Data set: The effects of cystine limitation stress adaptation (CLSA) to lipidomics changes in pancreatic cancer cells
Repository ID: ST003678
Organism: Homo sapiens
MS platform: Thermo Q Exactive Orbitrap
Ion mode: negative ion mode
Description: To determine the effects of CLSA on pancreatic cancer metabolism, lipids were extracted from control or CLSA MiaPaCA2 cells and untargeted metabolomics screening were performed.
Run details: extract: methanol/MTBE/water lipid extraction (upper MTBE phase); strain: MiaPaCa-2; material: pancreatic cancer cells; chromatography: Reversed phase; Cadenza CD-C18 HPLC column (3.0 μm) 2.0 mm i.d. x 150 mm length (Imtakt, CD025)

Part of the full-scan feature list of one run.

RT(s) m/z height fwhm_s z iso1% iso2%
1554 517.2289 6.3e4 12 - - -
1554 204.9739 5.4e4 25 - - -
1556 852.6554 3.1e5 12 1 48 -
1556 213.0386 1.3e5 41 - - -
1556 226.9667 1.1e5 38 - - -
1556 509.2242 9.8e4 32 - - -
1556 213.1503 9.5e4 65 - - -
1556 293.1762 7.7e4 25 - - -
1556 463.1825 6.4e4 28 - - -
1556 505.2657 6.4e4 30 - - -
1556 565.0498 6.2e4 35 - - -
1556 255.1604 5.6e4 28 - - -
1556 435.2244 5.6e4 40 - - -
1556 165.0566 5.0e4 19 - - -
1559 384.9360 2.2e5 35 - - -
1559 264.9344 1.1e5 25 - - -
1559 333.9385 8.5e4 17 - - -
1559 549.2548 7.6e4 30 - - -
1559 160.9770 7.4e4 28 - - -
1559 245.0670 7.1e4 40 - - -
1559 172.0989 6.7e4 168 - - -
1559 227.0545 6.5e4 30 - - -
1559 489.1976 6.2e4 28 - - -
1559 241.0335 6.2e4 28 - - -
1559 291.1088 6.0e4 62 - - -
1559 187.1348 5.9e4 40 - - -
1559 505.0110 5.4e4 46 - - -
1559 419.1562 5.3e4 30 - - -
1559 326.9891 4.8e4 34 - - -
1563 812.6586 4.4e5 13 1 55 -
1563 784.6282 2.4e5 20 1 70 -
1563 452.9234 1.7e5 19 - - -
1563 146.9669 1.2e5 30 - - -
1563 301.0932 9.8e4 80 - - -
1563 420.1967 8.4e4 22 - - -
1563 519.2449 8.1e4 30 - - -
1563 794.9557 7.6e4 29 - - -
1563 257.0058 7.6e4 19 - - -
1563 459.2240 7.4e4 43 - - -
1563 377.1823 7.1e4 30 - - -
1563 191.0145 7.1e4 10 - - -
1563 253.1085 7.1e4 84 - - -
1563 165.1042 6.4e4 30 - - -
1563 417.0176 5.9e4 28 - - -
1563 415.1615 5.7e4 26 - - -
1563 375.1301 5.6e4 38 - - -
1563 483.0090 5.3e4 22 - - -
1563 577.2878 5.3e4 28 - - -
1563 238.9321 5.2e4 25 - - -
1563 547.2392 5.1e4 34 - - -
1563 385.0114 5.1e4 46 - - -
1563 297.1345 4.9e4 20 - - -
1563 673.4853 4.9e4 29 - - -
1563 459.1491 4.9e4 28 - - -
1563 200.9989 4.8e4 22 - - -
1563 153.1043 4.8e4 25 - - -
1563 349.0134 4.7e4 31 - - -
1566 308.9983 2.2e5 47 - - -
1566 988.7797 1.1e5 13 - - -
1566 285.1346 9.6e4 38 - - -
1566 365.0248 7.4e4 25 - - -
1566 533.2604 6.3e4 20 - - -
1566 487.1807 6.1e4 19 - - -
1566 313.2387 6.1e4 19 - - -
1566 507.2450 6.0e4 28 - - -
1566 400.9098 6.0e4 25 - - -
1566 159.0083 5.7e4 28 - - -
1566 385.1509 5.3e4 72 - - -
1566 297.9593 5.3e4 30 - - -
1566 464.2227 5.2e4 21 - - -
1566 214.0032 5.0e4 28 - - -
1566 449.2400 4.9e4 26 - - -
1569 879.6742 1.6e5 21 - - -
1569 419.0330 9.8e4 129 - - -
1569 461.2398 8.0e4 26 - - -
1569 505.2292 8.0e4 54 - - -
1569 393.1773 6.9e4 28 - - -
1569 277.1294 6.3e4 49 - - -
1569 367.0208 5.7e4 30 - - -
1569 253.0107 5.6e4 28 - - -
1569 274.9962 5.3e4 18 - - -
1569 257.1761 5.2e4 30 - - -
1569 230.0287 5.2e4 26 - - -
1569 269.1758 5.1e4 28 - - -
1573 968.7377 1.8e5 13 - - -
1573 391.0018 9.4e4 34 - - -
1573 465.1984 8.9e4 26 - - -
1573 465.2346 8.8e4 30 - - -
1573 287.0326 8.8e4 30 - - -
1573 178.9786 8.3e4 30 - - -
1573 421.1722 8.1e4 25 - - -
1573 497.0245 8.0e4 35 - - -
1573 353.0047 7.2e4 86 - - -
1573 339.0088 7.2e4 25 - - -
1573 744.9570 7.1e4 61 - - -
1573 261.1343 6.7e4 26 - - -
1573 431.2294 6.5e4 28 - - -
1573 225.0773 6.0e4 30 - - -
1573 189.0412 6.0e4 30 - - -
1573 319.1040 5.4e4 34 - - -
1573 443.1545 4.7e4 30 - - -
1576 710.6306 4.4e5 16 - - -
1576 984.6967 2.2e5 15 1 81 -
1576 355.0204 2.2e5 75 - - -
1576 305.0232 1.3e5 38 - - -
1576 577.5942 1.3e5 21 - - -
1576 163.0522 1.0e5 103 - - -
1576 163.0410 9.4e4 27 - - -
1576 472.8826 9.1e4 30 - - -
1576 694.9613 8.6e4 44 - - -
1576 447.0279 8.0e4 120 - - -
1576 203.0345 7.9e4 43 - - -
1576 211.1347 7.9e4 22 - - -
1576 415.0216 7.8e4 80 - - -
1576 886.6607 7.7e4 11 - - -
1576 271.0823 7.6e4 26 - - -
1576 436.1913 7.3e4 21 - - -
1576 376.1701 7.3e4 21 - - -
1576 363.1300 7.2e4 23 - - -
1576 473.0051 6.9e4 34 - - -
1576 371.0152 6.9e4 25 - - -
1576 263.0773 6.5e4 75 - - -
1576 451.1827 6.3e4 34 - - -
1576 290.1327 6.2e4 16 - - -
1579 938.6962 2.9e5 16 1 56 -
1579 494.9701 1.1e5 168 - - -
1579 944.9488 8.7e4 30 - - -
1579 473.2031 6.7e4 22 - - -
1582 682.6397 3.3e5 8 1 57 -
1582 692.6607 2.1e5 17 1 46 -
1582 405.0174 1.3e5 365 - - -
1582 269.1031 7.2e4 70 - - -
1582 805.5845 5.7e4 21 - - -
1582 186.1143 5.3e4 25 - - -
1582 407.1567 4.9e4 30 - - -
1584 760.6279 1.1e5 21 - - -
1584 151.0886 9.0e4 130 - - -
1584 351.0088 8.8e4 83 - - -
1587 890.6907 5.6e5 12 1 59 -
1587 878.6707 4.5e5 7 - - -
1587 980.7769 2.7e5 10 1 48 -
1587 394.9766 2.4e5 120 - - -
1587 401.0426 1.1e5 37 - - -
1587 594.9644 9.8e4 46 - - -
1587 387.2028 9.4e4 92 - - -
1587 547.0206 7.6e4 21 - - -
1587 192.9898 6.4e4 42 - - -
1589 808.6178 4.3e5 10 1 55 -
1589 954.7610 4.2e5 10 1 73 -
1589 294.9825 2.9e5 148 - - -
1589 519.0265 1.0e5 59 - - -
1592 644.9625 1.4e5 21 - - -
1592 399.0268 7.4e4 14 - - -
1594 180.9902 1.6e5 184 - - -
1594 158.0832 1.5e5 243 - - -
1594 444.9734 1.5e5 108 - - -
1596 955.7175 2.0e5 9 - - -
1596 389.1453 8.8e4 12 - - -
1596 862.6974 7.8e4 12 - - -
1596 285.1346 7.3e4 60 - - -
1596 445.2086 7.1e4 23 - - -
1596 299.1504 6.5e4 41 - - -
1596 467.0141 6.0e4 12 - - -
1596 257.0056 5.8e4 63 - - -
1596 451.1826 5.7e4 16 - - -
1596 387.0100 4.8e4 63 - - -
1600 930.7203 1.5e5 16 1 71 -
1600 213.0386 1.2e5 21 - - -
1600 255.0265 9.0e4 63 - - -
1600 333.0183 7.9e4 134 - - -
1600 433.1722 7.5e4 24 - - -
1600 521.2605 7.1e4 27 - - -
1600 491.2138 7.1e4 35 - - -
1600 287.0327 6.7e4 30 - - -
1600 287.1503 6.6e4 86 - - -
1600 321.1196 6.6e4 54 - - -
1600 437.2037 5.9e4 27 - - -
1600 275.1502 5.9e4 72 - - -
1600 465.1984 5.8e4 21 - - -
1600 301.0119 5.8e4 48 - - -
1600 509.2241 5.6e4 45 - - -
1600 253.0108 5.3e4 48 - - -
1600 419.1561 5.0e4 37 - - -
1600 159.0083 4.8e4 59 - - -
1603 990.7956 1.0e5 22 - - -
1603 369.0361 8.5e4 120 - - -
1603 477.2347 8.4e4 43 - - -
1603 307.0025 8.2e4 74 - - -
1603 385.0115 6.6e4 46 - - -
1603 255.1241 6.5e4 48 - - -
1603 265.9507 6.1e4 19 - - -
1603 213.0160 6.1e4 45 - - -
1603 297.9593 6.0e4 264 - - -
1603 421.2085 5.8e4 27 - - -
1603 301.0932 5.6e4 35 - - -
1603 553.2500 5.5e4 13 - - -
1603 375.1302 5.3e4 35 - - -
1603 744.5570 5.1e4 30 - - -
1603 182.9891 5.0e4 33 - - -
1606 158.9763 3.9e5 48 - - -
1606 144.9928 2.8e5 104 - - -
1606 384.9360 2.7e5 19 - - -
1606 452.9235 1.7e5 16 - - -
1606 337.0298 1.4e5 138 - - -
1606 332.9224 1.2e5 19 - - -
1606 264.9344 1.0e5 24 - - -
1606 358.9955 8.5e4 243 - - -
1606 245.0669 8.4e4 46 - - -
1606 455.0143 8.2e4 312 - - -
1606 433.0486 7.4e4 41 - - -
1606 238.9321 7.1e4 15 - - -
1606 465.2349 6.6e4 41 - - -
1606 459.1491 6.6e4 22 - - -
1606 487.1807 6.3e4 21 - - -
1606 401.1070 6.3e4 13 - - -
1606 420.1963 6.1e4 21 - - -
1606 239.0154 6.0e4 24 - - -
1606 191.0145 5.9e4 56 - - -
1606 306.9194 5.9e4 13 - - -
1606 805.5843 5.6e4 37 - - -
1606 174.0496 5.3e4 27 - - -
1606 565.0501 5.2e4 19 - - -
1606 405.2137 5.1e4 41 - - -
1606 403.0216 4.8e4 43 - - -
1606 230.0287 4.8e4 19 - - -
1610 902.7271 4.3e5 12 1 55 -
1610 706.6760 2.4e5 18 1 45 -
1610 146.9670 1.6e5 41 - - -
1610 840.6919 1.3e5 12 - - -
1610 197.9639 8.4e4 41 - - -
1610 1016.8090 7.7e4 19 - - -
1610 368.9996 6.0e4 129 - - -
1610 401.0060 5.9e4 67 - - -
1610 222.9840 5.1e4 29 - - -
1610 477.1982 5.0e4 41 - - -
1613 725.6454 4.6e5 15 1 47 -
1613 1343.9026 2.9e5 12 1 107 46
1613 776.6444 2.2e5 9 - - -
1613 698.6276 2.1e5 12 - - -
1613 144.9244 9.6e4 19 - - -
1613 501.0364 8.1e4 43 - - -
1613 165.0202 7.3e4 68 - - -
1613 387.1666 7.1e4 54 - - -
1613 429.1389 6.0e4 32 - - -
1613 409.3119 5.8e4 63 - - -
1613 289.1659 5.2e4 63 - - -
1613 449.0237 5.2e4 38 - - -
1613 365.0248 5.1e4 24 - - -
1613 533.0425 5.1e4 65 - - -
1613 351.0455 4.8e4 35 - - -
1613 583.0407 4.7e4 315 - - -
1615 970.7549 2.7e5 14 - - -
1615 544.9665 9.0e4 107 - - -
1615 335.0141 7.2e4 65 - - -
1615 189.0412 7.0e4 43 - - -
1615 515.0523 6.4e4 24 - - -
1615 345.1195 5.8e4 46 - - -
1615 478.8739 5.7e4 60 - - -
1615 327.1454 5.1e4 34 - - -
1615 397.0311 5.1e4 47 - - -
1615 290.1329 4.7e4 43 - - -
1618 876.7129 4.9e5 9 1 63 -
1618 259.9362 2.2e5 46 - - -
1618 423.0081 1.1e5 354 - - -
1618 391.0017 9.0e4 302 - - -
1618 285.0982 6.5e4 45 - - -
1618 326.9891 6.5e4 294 - - -
1618 317.0235 6.4e4 32 - - -
1618 483.0089 5.6e4 68 - - -
1618 271.1916 5.3e4 99 - - -
1618 499.0212 5.3e4 27 - - -
1618 331.0224 5.0e4 16 - - -
1621 814.6743 3.4e5 11 1 63 -
1621 1011.8177 3.3e5 11 1 76 -
1621 710.9769 1.8e5 8 - - -
1621 487.0205 8.4e4 282 - - -
1621 203.0345 8.0e4 43 - - -
1621 381.0193 5.9e4 39 - - -
1621 231.1242 5.6e4 182 - - -
1621 440.9987 5.4e4 63 - - -
1621 495.0285 5.2e4 44 - - -
1621 160.9771 5.2e4 41 - - -
1621 245.1396 5.1e4 81 - - -
1621 363.0288 4.7e4 26 - - -
1624 723.4827 8.9e4 14 2 77 -
1624 183.1034 6.1e4 33 - - -
1624 187.9426 6.0e4 27 - - -
1624 417.0175 5.6e4 20 - - -
1624 257.1762 5.5e4 70 - - -
1624 429.0373 4.8e4 272 - - -
1626 1357.9169 1.2e5 11 - - -
1626 168.9901 5.2e4 57 - - -
1626 609.5607 5.1e4 48 - - -
1626 241.1814 5.0e4 329 - - -
1629 982.7915 4.2e5 11 - - -
1629 1383.9313 2.4e5 11 1 75 -
1629 551.0328 5.1e4 133 - - -
1629 367.0209 4.8e4 27 - - -
1631 437.0237 1.1e5 141 - - -
1631 619.6428 9.9e4 24 1 49 -
1631 859.6968 9.5e4 11 - - -
1631 215.0568 8.2e4 63 - - -
1631 367.2648 8.0e4 69 - - -
1631 413.0258 7.1e4 45 - - -
1631 601.0308 6.8e4 21 - - -
1631 255.1969 6.7e4 97 - - -
1631 617.6273 6.6e4 13 - - -
1631 186.0860 5.9e4 35 - - -
1631 280.9833 5.9e4 51 - - -
1635 344.9796 2.1e5 147 - - -
1635 267.0098 6.2e4 29 - - -
1635 214.0032 6.0e4 54 - - -
1635 255.1606 5.9e4 46 - - -
1635 165.1042 5.7e4 71 - - -
1635 515.0153 5.6e4 53 - - -
1635 153.0567 5.0e4 256 - - -
1637 1345.9180 4.3e5 7 1 67 -
1637 694.6759 9.6e4 14 - - -
1637 283.1918 6.9e4 202 - - -
1637 225.0774 6.3e4 110 - - -
1637 433.0122 5.5e4 60 - - -
1637 174.0861 5.0e4 60 - - -
1637 313.2388 4.8e4 60 - - -
1640 698.4751 3.9e5 10 2 92 -
1640 894.9503 1.3e5 117 - - -
1640 271.2280 1.1e5 103 - - -
1640 188.9825 7.3e4 28 - - -
1640 339.0090 7.1e4 142 - - -
1640 465.0185 5.9e4 65 - - -
1640 473.2830 5.4e4 51 - - -
1640 513.0187 4.9e4 24 - - -
1642 744.9574 7.6e4 68 - - -
1645 724.4908 4.6e5 10 2 102 -
1645 844.9543 1.0e5 118 - - -
1645 238.9789 9.0e4 28 - - -
1645 399.0099 5.5e4 15 - - -
1645 561.0385 5.2e4 101 - - -
1645 435.0082 5.2e4 19 - - -
1645 518.9604 4.9e4 51 - - -
1648 1385.9475 4.3e5 10 1 83 -
1648 737.4984 9.4e4 12 - - -
1648 187.9427 5.9e4 12 - - -
1648 173.0100 5.8e4 18 - - -
1648 537.0174 5.0e4 95 - - -
1648 288.9757 4.9e4 17 - - -
1648 299.0163 4.7e4 12 - - -
1650 248.9608 1.9e5 10 - - -
1650 1359.9329 1.2e5 10 - - -
1650 232.9319 6.7e4 48 - - -
1650 334.9980 4.9e4 21 - - -
1653 708.6921 1.1e5 9 - - -
1653 1039.8486 6.6e4 9 - - -
1653 285.0007 5.1e4 36 - - -
1657 1013.8332 3.8e5 8 1 70 -
1657 699.4830 3.6e5 10 2 105 -
1659 944.9489 1.3e5 186 - - -
1659 686.4757 8.0e4 6 - - -
1659 172.0706 4.7e4 176 - - -
1660 543.9586 5.8e4 15 - - -
1662 1347.9341 2.3e5 9 1 83 41
1662 946.7560 6.9e4 9 - - -
1664 738.5065 9.8e4 7 2 45 -
1664 661.6892 7.2e4 19 1 65 -
1665 706.4912 4.9e4 11 2 113 -
1667 1387.9632 1.7e5 10 1 79 38
1667 719.4984 9.5e4 7 - - -
1669 248.9609 1.4e5 10 - - -
1669 173.0099 4.8e4 30 - - -
1671 1361.9491 5.8e4 10 1 80 -
1673 892.5242 5.3e5 8 1 46 -
1675 726.5063 3.4e5 6 2 93 -
1675 1093.8963 5.7e4 11 - - -
1677 713.4986 3.6e5 11 2 84 -
1677 700.4909 2.0e5 9 2 93 -
1677 1067.8809 6.7e4 9 1 71 -
1680 951.7746 9.8e4 11 1 71 -
1682 925.7560 1.6e5 8 - - -
1684 299.0166 6.3e4 33 - - -
1686 927.7715 2.9e5 11 1 54 -
1686 267.0103 7.1e4 22 - - -
1686 267.9680 5.6e4 205 - - -
1686 189.0413 5.5e4 31 - - -
1686 249.0196 5.3e4 19 - - -
1686 229.9376 4.7e4 43 - - -
1687 875.7414 4.4e5 9 1 61 18
1687 248.9608 1.3e5 11 - - -
1687 232.9316 9.1e4 27 - - -
1687 223.9787 9.1e4 239 - - -
1687 317.0074 6.6e4 29 - - -
1687 235.0043 5.1e4 20 - - -
1687 213.0387 5.0e4 9 - - -
1687 146.9670 4.9e4 7 - - -
1687 463.0225 4.9e4 41 - - -
1687 159.0308 4.8e4 162 - - -
1689 849.7261 2.6e5 8 1 57 -
1689 161.0465 1.5e5 36 - - -
1689 187.9426 9.6e4 27 - - -
1689 1389.9786 8.9e4 9 - - -
1689 381.0196 5.7e4 32 - - -
1691 285.0009 6.0e4 23 - - -
